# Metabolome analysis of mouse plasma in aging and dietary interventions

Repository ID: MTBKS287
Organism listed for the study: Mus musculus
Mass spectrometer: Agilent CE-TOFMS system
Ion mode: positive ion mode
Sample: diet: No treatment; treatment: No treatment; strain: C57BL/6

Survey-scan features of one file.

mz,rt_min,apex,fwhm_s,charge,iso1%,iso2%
75.052,37.48,3.4e3,6,-,-,-
67.026,37.48,3.2e3,4,-,-,-
116.996,37.50,5.3e3,3,-,-,-
151.094,37.50,4.7e3,54,-,-,-
311.260,37.50,4.3e3,5,-,-,-
162.996,37.50,3.8e3,7,-,-,-
66.865,37.50,3.6e3,6,-,-,-
165.015,37.50,2.3e3,10,-,-,-
65.864,37.51,1.1e4,9,-,-,-
449.289,37.51,2.6e3,23,1,31,-
84.962,37.51,2.5e3,13,-,-,-
101.010,37.51,2.5e3,16,-,-,-
413.323,37.54,3.6e3,32,-,-,-
355.281,37.55,6.2e3,119,-,-,-
107.072,37.55,3.4e3,19,-,-,-
137.037,37.55,2.3e3,18,-,-,-
75.081,37.57,5.8e3,8,-,-,-
75.048,37.57,3.4e3,24,-,-,-
100.076,37.57,3.2e3,172,-,-,-
67.285,37.57,2.6e3,7,-,-,-
385.297,37.57,2.4e3,12,-,-,-
93.085,37.58,7.1e3,8,-,-,-
443.334,37.58,4.4e3,83,-,-,-
66.916,37.58,3.4e3,4,-,-,-
67.200,37.59,3.0e3,6,-,-,-
68.071,37.59,2.4e3,5,-,-,-
66.446,37.61,5.5e3,4,-,-,-
165.008,37.61,2.7e3,16,-,-,-
64.018,37.64,3.0e3,93,-,-,-
55.037,37.65,1.0e4,5,-,-,-
67.025,37.65,3.4e3,9,-,-,-
65.968,37.66,9.3e3,10,-,-,-
183.216,37.67,2.3e3,13,-,-,-
107.069,37.68,3.9e3,8,-,-,-
203.078,37.68,2.7e3,123,-,-,-
297.245,37.69,2.6e3,15,-,-,-
385.290,37.69,2.5e3,23,-,-,-
161.054,37.70,3.8e3,7,-,-,-
68.017,37.70,3.7e3,15,-,-,-
413.330,37.70,2.9e3,6,-,-,-
83.149,37.70,2.6e3,18,-,-,-
67.002,37.74,3.1e3,3,-,-,-
64.914,37.75,2.3e3,4,-,-,-
487.366,37.77,2.9e3,16,-,-,-
163.001,37.78,3.3e3,8,-,-,-
67.026,37.78,3.2e3,13,-,-,-
116.996,37.79,5.2e3,15,-,-,-
65.818,37.80,1.2e4,5,-,-,-
97.171,37.81,3.8e3,60,-,-,-
87.080,37.81,2.6e3,23,-,-,-
182.038,37.83,2.8e3,25,-,-,-
83.149,37.83,2.6e3,3,-,-,-
66.230,37.85,8.7e3,10,-,-,-
51.106,37.85,2.3e3,38,-,-,-
129.029,37.86,9.6e3,5,-,-,-
125.034,37.87,2.9e3,19,-,-,-
165.015,37.90,2.7e3,20,-,-,-
84.962,37.91,3.8e3,22,-,-,-
101.009,37.91,2.6e3,17,-,-,-
137.032,37.91,2.4e3,11,-,-,-
68.076,37.93,2.8e3,7,-,-,-
251.073,37.93,2.6e3,25,-,-,-
311.254,37.94,4.7e3,33,-,-,-
66.700,37.94,4.2e3,5,-,-,-
183.216,37.94,2.4e3,5,-,-,-
83.149,37.95,2.5e3,3,-,-,-
251.080,37.95,2.3e3,6,-,-,-
55.037,37.97,1.1e4,13,-,-,-
66.024,37.97,8.8e3,4,-,-,-
67.162,37.97,3.8e3,12,-,-,-
66.323,37.98,6.8e3,6,-,-,-
116.986,37.98,3.9e3,5,-,-,-
66.940,37.98,3.2e3,4,-,-,-
75.046,38.00,3.2e3,66,-,-,-
385.297,38.00,2.7e3,18,-,-,-
67.361,38.00,2.6e3,8,-,-,-
297.239,38.00,2.4e3,6,-,-,-
487.365,38.01,2.7e3,5,-,-,-
182.032,38.04,2.8e3,18,-,-,-
219.054,38.05,5.0e3,199,-,-,-
162.995,38.05,4.8e3,5,-,-,-
457.289,38.05,3.1e3,14,-,-,-
75.082,38.06,6.0e3,6,-,-,-
68.021,38.06,4.1e3,21,-,-,-
457.344,38.06,3.2e3,21,-,-,-
251.073,38.06,2.4e3,7,-,-,-
66.455,38.07,5.4e3,5,-,-,-
66.785,38.08,3.7e3,5,-,-,-
385.290,38.09,2.2e3,5,-,-,-
66.606,38.10,4.4e3,6,-,-,-
64.019,38.10,2.6e3,11,-,-,-
355.287,38.11,5.1e3,5,-,-,-
107.072,38.11,3.9e3,19,-,-,-
84.077,38.13,2.3e3,283,-,-,-
66.577,38.14,4.7e3,5,-,-,-
67.162,38.14,3.4e3,4,-,-,-
487.358,38.14,2.9e3,19,-,-,-
413.323,38.16,3.7e3,16,-,-,-
129.033,38.18,1.0e4,87,-,-,-
68.019,38.20,4.0e3,13,-,-,-
66.992,38.20,3.1e3,9,-,-,-
67.342,38.20,2.5e3,8,-,-,-
311.260,38.21,4.0e3,8,-,-,-
97.216,38.21,2.2e3,9,-,-,-
65.911,38.23,9.6e3,6,-,-,-
116.986,38.23,4.3e3,4,-,-,-
165.008,38.23,2.6e3,7,-,-,-
66.248,38.24,7.8e3,3,-,-,-
66.205,38.25,9.7e3,4,-,-,-
87.081,38.26,2.8e3,17,-,-,-
251.073,38.27,2.5e3,13,-,-,-
67.276,38.28,2.8e3,7,-,-,-
162.995,38.29,4.4e3,9,-,-,-
182.038,38.29,2.5e3,9,-,-,-
385.298,38.29,2.2e3,13,-,-,-
66.465,38.31,5.4e3,5,-,-,-
311.254,38.31,4.5e3,3,-,-,-
457.344,38.33,2.7e3,8,-,-,-
65.888,38.35,1.0e4,5,-,-,-
125.039,38.35,2.8e3,11,-,-,-
197.229,38.36,2.4e3,171,-,-,-
165.015,38.37,2.4e3,11,-,-,-
66.343,38.38,6.4e3,7,-,-,-
93.019,38.38,6.0e3,16,-,-,-
443.342,38.38,3.8e3,10,-,-,-
66.230,38.39,8.1e3,5,-,-,-
55.037,38.40,1.1e4,19,-,-,-
137.032,38.41,2.7e3,40,-,-,-
487.365,38.41,2.7e3,5,-,-,-
157.011,38.43,3.4e3,15,-,-,-
107.072,38.43,3.4e3,43,-,-,-
152.051,38.43,3.1e3,6,-,-,-
83.149,38.43,2.7e3,21,-,-,-
182.032,38.44,3.1e3,13,-,-,-
195.027,38.44,2.8e3,36,-,-,-
64.942,38.44,2.4e3,5,-,-,-
134.997,38.45,7.3e3,123,-,-,-
93.023,38.45,5.6e3,5,-,-,-
135.027,38.45,5.1e3,35,-,-,-
162.995,38.45,4.5e3,7,-,-,-
165.008,38.45,2.6e3,6,-,-,-
101.012,38.45,2.5e3,19,-,-,-
429.319,38.46,2.4e3,79,-,-,-
97.171,38.47,3.7e3,43,-,-,-
297.244,38.47,2.7e3,32,-,-,-
487.358,38.47,2.5e3,4,-,-,-
67.285,38.48,2.8e3,5,-,-,-
66.399,38.50,5.9e3,5,-,-,-
66.926,38.50,3.4e3,5,-,-,-
75.051,38.50,2.9e3,10,-,-,-
68.023,38.53,4.3e3,3,-,-,-
66.889,38.55,3.3e3,8,-,-,-
67.309,38.55,2.7e3,5,-,-,-
66.230,38.57,8.6e3,9,-,-,-
297.239,38.57,2.6e3,12,-,-,-
311.260,38.58,4.3e3,14,-,-,-
135.028,38.59,4.0e3,71,-,-,-
67.025,38.61,3.2e3,4,-,-,-
66.314,38.63,6.8e3,6,-,-,-
162.995,38.63,4.2e3,5,-,-,-
66.521,38.65,5.3e3,7,-,-,-
68.023,38.65,3.8e3,13,-,-,-
66.860,38.65,3.5e3,9,-,-,-
165.014,38.65,2.6e3,9,-,-,-
66.390,38.66,5.9e3,7,-,-,-
107.072,38.66,3.4e3,43,-,-,-
67.436,38.66,2.2e3,7,-,-,-
67.465,38.67,2.2e3,6,-,-,-
67.219,38.68,2.9e3,5,-,-,-
182.032,38.68,2.9e3,17,-,-,-
125.039,38.68,2.5e3,15,-,-,-
66.249,38.70,7.5e3,5,-,-,-
51.106,38.70,2.4e3,45,-,-,-
83.149,38.71,2.5e3,7,-,-,-
55.037,38.73,1.0e4,9,-,-,-
311.254,38.73,4.2e3,17,-,-,-
67.285,38.73,2.6e3,5,-,-,-
87.080,38.74,2.7e3,23,-,-,-
67.261,38.75,2.8e3,4,-,-,-
66.024,38.76,9.1e3,10,-,-,-
487.357,38.76,2.6e3,5,-,-,-
267.234,38.79,2.3e3,15,-,-,-
51.106,38.79,2.3e3,3,-,-,-
66.766,38.81,3.8e3,5,-,-,-
162.995,38.81,3.3e3,8,-,-,-
101.013,38.81,2.5e3,10,-,-,-
183.211,38.83,2.3e3,20,-,-,-
66.681,38.84,4.1e3,6,-,-,-
66.342,38.85,6.5e3,6,-,-,-
487.365,38.86,3.0e3,5,-,-,-
93.023,38.87,5.9e3,13,-,-,-
66.658,38.87,4.3e3,5,-,-,-
385.290,38.88,2.6e3,13,-,-,-
64.018,38.89,3.2e3,54,-,-,-
116.996,38.90,5.0e3,15,-,-,-
152.047,38.91,3.5e3,171,-,-,-
116.991,38.93,5.8e3,7,-,-,-
97.211,38.93,2.3e3,7,-,-,-
267.228,38.94,2.2e3,3,-,-,-
66.028,38.96,8.7e3,3,-,-,-
